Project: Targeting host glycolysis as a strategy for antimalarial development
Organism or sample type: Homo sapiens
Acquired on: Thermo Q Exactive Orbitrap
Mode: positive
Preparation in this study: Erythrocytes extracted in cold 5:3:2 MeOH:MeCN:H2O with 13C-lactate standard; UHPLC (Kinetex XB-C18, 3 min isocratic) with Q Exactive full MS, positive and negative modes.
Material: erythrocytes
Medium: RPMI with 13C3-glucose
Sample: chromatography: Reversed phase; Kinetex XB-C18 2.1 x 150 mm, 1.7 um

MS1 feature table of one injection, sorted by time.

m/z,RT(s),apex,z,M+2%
550.218,143,2.2e5,-,-
205.159,143,1.7e5,-,-
533.191,143,1.4e5,-,-
120.528,143,1.3e5,-,-
236.209,143,1.2e5,-,-
172.133,143,9.5e4,-,-
211.206,143,8.4e4,-,-
149.117,143,6.9e4,-,-
297.083,144,3.7e5,-,-
172.977,144,2.9e5,-,-
108.081,144,2.9e5,-,-
153.956,144,2.8e5,-,-
249.221,144,2.3e5,-,-
613.159,144,1.8e5,-,-
181.951,144,1.6e5,-,-
624.236,144,1.5e5,-,-
446.121,144,1.5e5,-,-
149.045,144,1.3e5,-,-
152.115,144,1.2e5,-,-
129.070,144,1.1e5,-,-
324.217,144,1.0e5,-,-
166.070,144,9.5e4,-,-
131.107,144,9.2e4,-,-
251.164,144,8.9e4,-,-
118.066,144,8.1e4,-,-
161.060,144,7.9e4,-,-
462.146,144,7.5e4,-,-
144.110,144,7.0e4,-,-
90.948,144,2.0e5,-,-
119.090,144,1.0e5,-,-
421.317,144,1.0e5,-,-
141.055,144,8.7e4,-,-
101.051,144,8.1e4,-,-
129.055,144,7.6e4,-,-
156.102,145,8.2e4,-,-
171.102,146,8.0e4,-,-
170.097,146,9.2e4,-,-
117.006,146,8.1e4,-,-
146.118,146,7.4e4,-,-
119.082,148,1.1e5,-,-
363.253,148,1.0e5,-,-
217.003,148,8.7e4,-,-
98.014,148,8.6e4,-,-
100.015,148,2.7e5,-,-
79.003,148,2.1e5,-,-
110.021,148,1.6e5,-,-
154.967,148,1.1e5,-,-
303.884,148,9.5e4,-,-
127.514,148,9.0e4,-,-
174.954,148,7.5e4,-,-
131.113,148,6.9e4,-,-
185.092,148,6.9e4,-,-
147.077,148,6.3e4,-,-
102.035,149,3.4e5,-,-
215.126,149,9.0e4,-,-
187.960,149,7.6e4,-,-
120.024,149,7.0e4,-,-
143.070,149,6.1e4,-,-
266.233,149,1.2e5,-,-
103.055,149,8.5e4,-,-
261.110,149,8.3e4,-,-
519.139,149,7.4e4,-,-
349.054,149,7.0e4,-,-
247.920,149,6.4e4,-,-
144.081,150,8.2e4,-,-
186.981,151,2.8e5,-,-
202.988,151,1.2e5,-,-
136.953,151,8.2e4,-,-
111.092,151,7.8e4,-,-
217.957,151,6.4e4,-,-
231.211,152,1.3e5,-,-
140.962,152,9.9e4,-,-
459.172,152,9.7e4,-,-
152.115,152,9.2e4,-,-
324.217,152,9.1e4,-,-
128.115,152,9.0e4,-,-
136.931,152,7.3e4,-,-
105.071,152,7.0e4,-,-
192.138,152,6.2e4,-,-
143.959,153,3.6e5,-,-
215.912,153,2.3e5,-,-
301.141,153,1.9e5,-,-
145.955,153,1.7e5,-,-
163.965,153,1.6e5,-,-
140.996,153,1.5e5,-,-
140.951,153,1.4e5,-,-
111.969,153,1.3e5,-,-
118.943,153,1.2e5,-,-
187.917,153,1.2e5,-,-
128.971,153,1.0e5,-,-
159.962,153,1.0e5,-,-
205.159,153,9.2e4,-,-
187.148,153,9.0e4,-,-
236.939,153,9.0e4,-,-
72.938,153,8.4e4,-,-
210.933,153,3.8e5,-,-
236.957,153,2.1e5,-,-
156.991,153,1.7e5,-,-
98.962,153,1.5e5,-,-
159.965,153,1.4e5,-,-
234.957,153,1.1e5,-,-
275.915,153,9.7e4,-,-
171.077,153,9.4e4,-,-
179.972,153,8.4e4,-,-
146.982,153,8.1e4,-,-
126.972,153,8.0e4,-,-
168.077,153,7.3e4,-,-
191.180,153,7.2e4,-,-
223.989,153,6.8e4,-,-
192.160,153,6.4e4,-,-
90.508,154,2.0e5,-,-
89.508,154,1.8e5,-,-
184.961,154,1.0e5,-,-
111.985,154,8.4e4,-,-
215.937,154,6.5e4,-,-
251.164,154,6.3e4,-,-
185.901,155,5.8e4,-,-
446.120,155,7.8e4,-,-
421.317,155,7.0e4,-,-
255.232,155,6.6e4,-,-
171.113,155,5.8e4,-,-
112.967,157,8.7e4,-,-
100.012,157,8.0e4,-,-
91.505,157,1.0e5,-,-
99.092,157,6.7e4,-,-
131.049,158,8.4e4,-,-
261.110,158,7.7e4,-,-
79.041,158,1.0e5,-,-
79.502,158,6.0e4,-,-
136.931,159,7.8e4,-,-
129.952,159,7.1e4,-,-
101.509,159,6.6e4,-,-
79.030,160,2.9e5,-,-
154.942,160,2.3e5,-,-
118.968,160,1.3e5,-,-
126.103,160,9.4e4,-,-
87.081,160,8.7e4,-,-
79.003,160,7.5e4,-,-
108.959,160,7.5e4,-,-
223.963,160,7.2e4,-,-
147.076,160,7.0e4,-,-
104.043,160,6.5e4,-,-
120.981,160,6.4e4,-,-
128.082,160,6.3e4,-,-
248.148,160,6.3e4,-,-
142.967,160,6.1e4,-,-
167.082,160,5.8e4,-,-
105.037,160,1.7e5,-,-
78.999,160,7.0e4,-,-
100.080,160,6.5e4,-,-
392.287,160,5.2e4,-,-
349.054,161,7.2e4,-,-
103.055,161,6.8e4,-,-
118.066,161,5.1e4,-,-
168.066,162,6.7e4,-,-
139.087,162,5.3e4,-,-
229.907,162,6.9e4,-,-
129.054,163,7.5e4,-,-
157.170,163,6.9e4,-,-
301.141,164,2.8e5,-,-
146.118,164,7.4e4,-,-
159.065,164,6.6e4,-,-
79.029,164,2.5e5,-,-
84.064,166,7.2e4,-,-
118.050,166,6.2e4,-,-
116.090,166,5.5e4,-,-
122.097,167,4.7e4,-,-
118.066,168,6.4e4,-,-
156.066,168,5.7e4,-,-
142.948,168,5.6e4,-,-
129.055,169,7.2e4,-,-
175.112,169,6.3e4,-,-
191.082,169,6.1e4,-,-
134.105,169,5.5e4,-,-
131.123,170,7.1e4,-,-
67.055,170,6.1e4,-,-
301.141,171,1.8e5,-,-
71.086,171,5.5e4,-,-
203.143,171,5.1e4,-,-
231.211,171,1.6e5,-,-
324.217,171,1.0e5,-,-
249.221,171,9.5e4,-,-
258.251,171,9.1e4,-,-
476.198,171,6.5e4,-,-
116.079,171,6.2e4,-,-
259.206,171,5.9e4,-,-
100.080,172,8.4e4,-,-
217.195,172,5.9e4,-,-
218.162,172,5.0e4,-,-
129.055,173,6.9e4,-,-
533.191,173,5.8e4,-,-
79.004,173,5.3e4,-,-
115.059,175,5.7e4,-,-
100.113,175,5.2e4,-,-
181.951,176,5.9e4,-,-
230.896,176,5.5e4,-,-
329.005,176,4.8e4,-,-
175.112,177,6.2e4,-,-
371.316,177,4.6e4,-,-
